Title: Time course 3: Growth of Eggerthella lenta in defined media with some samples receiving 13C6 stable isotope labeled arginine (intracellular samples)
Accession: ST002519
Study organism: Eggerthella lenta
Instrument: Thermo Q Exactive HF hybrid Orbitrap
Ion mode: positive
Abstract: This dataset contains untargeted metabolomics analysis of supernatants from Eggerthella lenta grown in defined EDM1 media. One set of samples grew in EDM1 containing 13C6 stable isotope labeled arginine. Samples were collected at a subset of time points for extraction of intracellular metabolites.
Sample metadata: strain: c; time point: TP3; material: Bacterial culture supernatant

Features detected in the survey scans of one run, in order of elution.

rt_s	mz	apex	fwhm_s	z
72	82.2277	8.3e4	9	-
72	297.9171	8.0e4	4	-
72	161.9734	5.8e4	4	-
72	537.7267	1.3e5	5	-
72	115.9794	1.2e5	5	-
72	410.8034	9.8e4	4	-
72	133.9269	7.5e4	6	-
73	212.1648	5.4e5	5	-
73	464.7228	5.2e5	5	-
73	160.9646	3.9e5	5	-
73	357.8237	3.1e5	5	-
73	307.8999	2.4e5	9	-
73	536.7275	1.9e5	4	-
73	437.7965	1.9e5	4	-
73	336.8029	1.8e5	5	-
73	314.8501	1.7e5	6	-
73	651.6796	1.7e5	4	-
73	126.9676	1.6e5	4	-
73	407.8241	1.6e5	8	-
73	197.0012	1.5e5	9	-
73	462.7274	1.4e5	4	1
73	254.0470	1.3e5	3	-
73	248.8627	1.2e5	9	-
73	118.9674	1.2e5	6	-
73	177.9799	1.2e5	5	-
73	116.9517	1.2e5	9	-
73	201.9761	1.2e5	8	-
73	437.8151	1.1e5	5	-
73	362.8028	1.1e5	5	-
73	393.7943	1.0e5	3	-
73	582.6581	1.0e5	3	-
73	144.9627	9.7e4	14	-
73	197.9800	8.8e4	8	-
73	157.1700	8.7e4	4	-
73	176.9596	8.4e4	6	-
73	390.8377	8.4e4	5	-
73	199.0009	8.0e4	4	-
73	262.8775	7.9e4	5	-
74	89.5068	4.9e5	5	-
74	142.9913	4.9e5	15	-
74	158.9489	4.4e5	6	-
74	137.0002	3.7e5	20	-
74	188.9790	3.6e5	15	-
74	327.9185	3.5e5	10	-
74	144.9755	2.7e5	12	-
74	129.9587	2.6e5	62	-
74	125.9723	2.6e5	6	-
74	201.9915	2.6e5	8	-
74	163.9906	2.5e5	3	-
74	332.9113	2.5e5	12	-
74	366.7984	2.4e5	7	-
74	505.7496	2.2e5	5	-
74	316.7972	2.2e5	5	-
74	130.9666	1.8e5	11	-
74	112.0181	1.7e5	7	-
74	71.9710	1.7e5	8	-
74	258.8860	1.6e5	6	-
74	184.5399	1.5e5	5	-
74	304.9026	1.5e5	8	-
74	99.9691	1.5e5	5	-
74	117.9798	1.4e5	22	-
74	98.0136	1.3e5	4	-
74	71.9723	1.3e5	8	-
74	331.9153	1.3e5	10	-
74	391.7959	1.3e5	6	-
74	122.9641	1.2e5	5	-
74	272.9025	1.2e5	18	-
74	247.8645	1.0e5	6	-
74	259.8942	1.0e5	6	-
74	540.7245	8.6e4	5	-
74	301.9135	6.3e4	2	-
74	111.0203	3.4e5	6	-
74	154.1228	2.6e5	3	-
74	99.0138	2.6e5	4	-
74	131.9744	1.5e5	15	-
74	175.1191	1.4e5	7	-
74	87.0041	1.4e5	5	-
74	196.0484	1.3e5	3	-
74	400.8219	1.1e5	6	-
74	144.9928	9.9e4	13	-
74	186.1684	9.0e4	33	-
74	403.8288	6.3e4	3	-
75	359.9464	2.9e5	2	-
75	400.9734	2.5e5	3	-
75	97.5144	2.1e5	5	-
75	240.0318	1.7e5	2	-
75	141.9908	1.4e5	16	-
75	77.9988	1.3e5	8	-
75	232.0270	1.2e5	4	-
75	146.9734	1.1e5	4	-
75	111.9845	9.6e4	21	-
75	409.8202	8.6e4	7	-
75	339.1368	7.5e4	5	-
75	110.5219	1.7e5	5	-
75	109.0225	1.1e5	5	-
75	114.0835	2.3e5	10	-
75	448.3379	2.0e5	2	-
75	99.9690	6.7e4	3	-
76	114.0864	4.7e5	8	-
76	114.0689	2.3e5	10	-
77	247.2168	1.2e5	20	-
77	788.5354	8.7e4	4	2
77	810.5492	8.7e4	5	-
77	272.2222	2.2e5	3	-
77	766.5231	7.7e4	4	2
77	143.1262	7.0e4	6	-
78	73.0649	7.9e4	13	-
78	184.5398	7.0e4	5	-
78	104.0706	6.9e4	4	-
78	433.2419	5.6e4	4	-
79	92.0370	5.9e5	54	-
79	258.2065	1.5e5	3	-
79	113.7492	8.1e4	4	-
79	223.0545	6.0e4	4	-
79	80.0496	5.6e4	11	-
79	193.1700	4.5e5	32	-
79	212.0006	4.1e5	2	-
79	114.0849	2.3e5	10	-
79	223.1545	1.9e5	4	-
79	196.1815	1.9e5	3	-
79	101.0791	1.7e5	319	-
79	143.1544	1.6e5	27	-
79	501.8067	1.3e5	6	-
79	196.1546	1.2e5	6	-
79	99.0137	1.2e5	9	-
79	169.9774	1.0e5	15	-
79	229.1919	7.7e4	5	-
79	150.0585	6.6e4	6	-
79	182.9674	5.9e4	8	-
79	832.5622	4.8e4	6	-
80	209.9459	2.5e5	4	-
80	114.0994	2.1e5	5	-
80	115.9594	1.5e5	3	-
80	373.8870	1.3e5	4	-
80	215.1051	1.3e5	6	-
80	165.1389	1.1e5	14	-
80	214.1260	8.9e4	4	-
80	218.0911	5.9e4	4	-
80	246.1706	5.7e4	7	-
80	339.1369	5.9e5	2	-
80	195.1572	3.8e5	347	-
80	355.8764	3.4e5	4	-
80	208.1698	2.4e5	3	-
80	196.1800	2.1e5	15	-
80	464.8905	2.0e5	3	-
80	330.3004	2.0e5	8	-
80	291.9991	1.8e5	5	-
80	298.1097	1.7e5	2	-
80	248.9777	1.6e5	4	-
80	116.0956	1.6e5	10	-
80	394.9076	1.3e5	3	-
80	211.1805	1.2e5	18	-
80	99.9693	1.1e5	7	-
80	140.9667	9.8e4	4	-
80	156.9861	8.4e4	4	-
80	144.0656	8.2e4	6	-
80	232.1138	6.5e4	3	-
80	167.0896	6.1e4	3	-
80	78.0422	6.0e4	65	-
80	141.9995	5.5e4	41	-
80	156.1384	5.1e4	4	-
81	141.9527	4.0e5	9	-
81	180.1748	2.4e5	2	-
81	126.1279	1.5e5	32	-
81	97.0649	1.0e5	9	-
81	194.1734	9.3e4	15	-
81	174.1279	9.2e4	56	-
81	220.1702	8.3e4	28	-
81	313.1437	7.1e4	24	-
81	223.2164	6.9e4	8	-
81	104.9590	6.7e4	3	-
81	233.1218	6.3e4	5	-
81	112.0951	5.7e4	13	-
81	110.0965	4.7e4	2	-
81	327.1741	1.3e5	4	-
81	157.1701	9.2e4	12	-
81	98.0602	7.1e4	45	-
81	113.7501	5.6e4	3	-
82	96.0808	3.7e5	14	-
82	115.0887	3.4e5	6	-
82	249.1695	1.8e5	2	-
82	182.1177	1.7e5	4	-
82	214.1190	1.3e5	7	-
82	110.5219	9.9e4	21	-
82	214.0567	9.9e4	12	-
82	309.2538	8.8e4	9	-
82	136.0759	8.0e4	7	-
82	87.0442	7.7e4	6	-
82	303.2726	7.6e4	6	-
82	112.1123	7.3e4	9	-
82	91.0543	7.1e4	12	-
82	84.0445	6.2e4	9	-
82	94.0653	5.6e4	25	-
82	187.9811	5.6e4	4	-
82	256.0457	5.3e4	3	-
82	111.0554	5.2e4	9	-
83	214.0300	3.6e5	8	1
83	275.2331	3.5e5	3	-
83	213.1968	1.1e5	31	-
83	400.9730	9.1e4	3	-
83	217.0978	8.0e4	13	-
83	114.9351	4.9e4	13	-
83	223.1443	1.4e5	5	-
83	328.8924	1.0e5	37	-
83	171.1855	7.6e4	8	-
83	358.3683	6.1e4	13	-
83	190.1230	5.9e4	43	-
83	197.1659	5.9e4	17	-
84	182.9762	3.0e5	13	-
84	182.9763	2.8e5	11	-
84	168.1578	2.5e5	40	-
84	196.1802	2.4e5	5	-
84	224.2008	2.3e5	334	-
84	211.1995	2.0e5	40	-
84	74.0849	1.8e5	21	-
84	313.9289	1.4e5	21	-
84	408.7875	1.1e5	13	-
84	198.1960	9.4e4	6	-
84	214.1265	9.2e4	8	-
84	140.9667	9.0e4	4	-
84	214.1802	8.7e4	7	-
84	449.8142	8.4e4	25	-
84	183.9622	6.6e4	14	-
84	390.7973	6.2e4	10	-
84	155.1545	5.4e4	7	-
84	214.1227	1.3e5	5	-
84	182.9977	1.2e5	38	-
84	196.1887	1.0e5	7	-
84	266.2591	9.4e4	14	-
84	93.0739	7.4e4	7	-
84	236.2123	6.5e4	4	-
84	290.8871	5.4e4	4	-
84	316.7972	4.9e4	5	-
84	161.9734	4.7e4	5	-
85	196.1591	2.0e5	28	-
85	145.0972	6.8e4	10	-
85	117.0740	6.3e4	9	-
85	182.0220	5.7e4	4	-
85	293.8831	4.9e4	5	-
85	82.2276	4.3e4	7	-
86	261.2177	2.7e5	2	-
86	140.1265	1.8e5	35	-
86	325.2486	1.5e5	3	-
86	195.9936	1.5e5	42	-
86	304.8918	1.1e5	12	-
86	170.1541	1.0e5	4	-
86	309.8950	7.6e4	6	-
86	536.7273	7.2e4	5	-
86	201.8654	5.1e4	6	-
86	284.0581	5.3e5	2	-
86	89.1073	6.8e4	9	-
86	122.9641	6.6e4	5	-
86	175.0967	5.4e4	8	-
86	214.2044	5.4e4	17	-
86	241.2279	5.2e4	4	-
86	298.8928	4.4e4	4	-
87	174.0551	4.2e5	6	-
87	209.1382	3.4e5	9	-
87	198.1768	2.4e5	8	-
87	196.1615	1.9e5	7	-
87	183.9848	1.6e5	8	-
87	453.3689	1.2e5	3	-
87	70.9419	7.9e4	12	-
87	540.7236	6.4e4	5	-
87	117.1103	6.2e4	13	-
87	200.0745	4.7e4	7	-
87	184.9894	1.4e5	7	-
87	140.9667	9.3e4	6	-
87	98.0136	6.2e4	10	-
87	390.8381	4.1e4	8	-
88	165.1124	8.8e4	7	-
88	60.0446	5.3e5	93	-
88	100.5101	1.5e5	16	-
88	160.1333	1.5e5	5	-
88	224.9884	1.3e5	47	-
88	73.0842	8.5e4	32	-
88	175.0868	8.4e4	7	-
88	199.1442	8.0e4	9	-
88	394.7933	7.7e4	8	-
88	254.1597	7.0e4	14	-
88	98.9659	5.9e4	4	-
88	151.1312	5.1e4	4	-
88	253.1653	5.0e4	11	-
89	330.3368	1.6e5	16	-
89	108.5176	8.2e4	15	-
89	90.0915	7.0e4	14	-
89	144.9916	6.6e4	13	-
89	184.1335	4.6e5	3	-
89	202.1436	2.9e5	2	-
89	141.9884	9.0e4	6	-
89	156.1497	5.5e4	7	-
91	156.1385	5.6e4	8	-
91	159.0267	4.7e4	10	-
91	161.9735	3.8e4	4	-
92	302.2692	4.8e5	13	1
92	341.9241	2.1e5	30	-
92	354.9323	1.5e5	4	-
92	190.9787	1.1e5	11	-
92	182.9412	9.5e4	17	-
92	140.9667	8.2e4	9	-
92	197.1672	7.9e4	34	-
92	170.1736	7.7e4	6	-
92	97.9651	7.4e4	15	-
92	228.0081	6.8e4	25	-
92	390.7975	6.4e4	4	-
92	217.0978	6.2e4	6	-
92	180.1500	5.6e4	6	-
92	494.8122	5.6e4	3	-
92	214.1123	3.2e5	3	-
92	182.9758	2.5e5	41	-
92	97.0397	2.3e5	4	-
92	272.2948	2.1e5	16	-
92	226.0123	1.5e5	15	-
92	154.9670	1.4e5	35	-
92	215.1051	1.3e5	7	-
92	99.0135	9.1e4	3	-
92	99.9692	8.5e4	3	-
92	153.1388	7.0e4	27	-
92	221.9937	6.8e4	28	-
92	258.8859	5.6e4	11	-
92	298.8932	5.3e4	4	-
92	437.1786	3.8e4	3	-
93	97.9716	1.1e5	6	-
93	167.0896	6.1e4	5	-
93	111.0554	5.9e4	16	-
93	208.1698	5.0e4	9	-
93	173.1284	4.7e4	7	-
93	218.0911	5.7e4	13	-
93	76.0394	5.1e4	10	-
94	270.0423	1.2e5	2	-
94	316.3210	8.4e4	26	-
95	314.0145	8.1e4	7	-
96	163.9651	1.1e5	35	-
96	214.1154	9.7e4	3	-
96	127.1230	6.3e4	9	-
96	241.2280	5.6e4	11	-
96	89.1074	5.1e4	3	-
96	213.9702	4.8e4	4	-
96	124.1122	4.9e5	5	-
96	141.9526	2.7e5	9	-
96	152.1070	1.8e5	3	-
96	326.3781	1.7e5	2	-
96	153.0910	1.6e5	3	-
96	125.0963	1.4e5	3	-
96	135.0805	1.1e5	4	-
96	183.0310	1.1e5	20	-
96	107.0856	1.0e5	3	-
96	143.1262	7.6e4	11	-
96	117.9596	5.8e4	36	-
96	143.1179	5.0e4	5	-
96	119.9752	4.7e4	8	-
96	438.3790	4.3e4	9	-
97	79.0213	5.5e5	5	-
97	214.1473	3.6e5	19	-
97	283.0742	3.2e5	3	-
97	198.1767	2.4e5	2	-
97	214.0602	8.7e4	15	-
97	91.0543	8.0e4	16	-
97	309.8951	7.0e4	8	-
97	99.9481	6.7e4	20	-
97	429.0042	5.7e4	2	-
97	536.7278	5.3e4	12	-
97	153.1023	5.1e4	3	-
97	143.0897	4.9e4	4	-
97	214.0637	9.5e4	7	-
97	304.9022	7.3e4	19	-
97	197.1270	6.7e4	4	-
98	214.0296	3.3e5	21	-
98	214.0672	2.3e5	6	-
98	183.0014	9.3e4	26	-
98	206.1393	8.6e4	7	-
98	182.9383	8.5e4	13	-
98	84.0445	6.9e4	11	-
98	144.9923	6.2e4	7	-
98	298.8931	5.2e4	7	-
98	394.3526	4.4e4	5	-
98	196.1804	2.0e5	18	-
98	388.3421	1.1e5	2	-
98	214.9770	1.0e5	8	-
98	89.0710	9.8e4	5	-
98	177.1122	9.5e4	7	-
98	198.1959	8.7e4	10	-
98	236.2124	6.6e4	3	-
98	161.9733	4.5e4	8	-
99	212.1493	5.1e5	7	-
99	133.0860	2.1e5	6	-
99	99.9691	8.7e4	5	-
99	167.0896	6.8e4	8	-
99	217.0974	5.6e4	4	-
99	356.0439	5.4e4	6	-
99	144.9758	1.4e5	28	-
99	214.1801	7.7e4	15	-
99	184.5399	5.8e4	5	-
99	130.0976	4.3e4	8	-
99	145.0974	4.0e4	4	-
100	270.3159	4.3e5	3	-
100	301.2053	1.5e5	11	-
100	152.0708	6.1e4	8	-
100	299.3057	5.1e4	6	-
100	110.0601	8.8e4	17	-
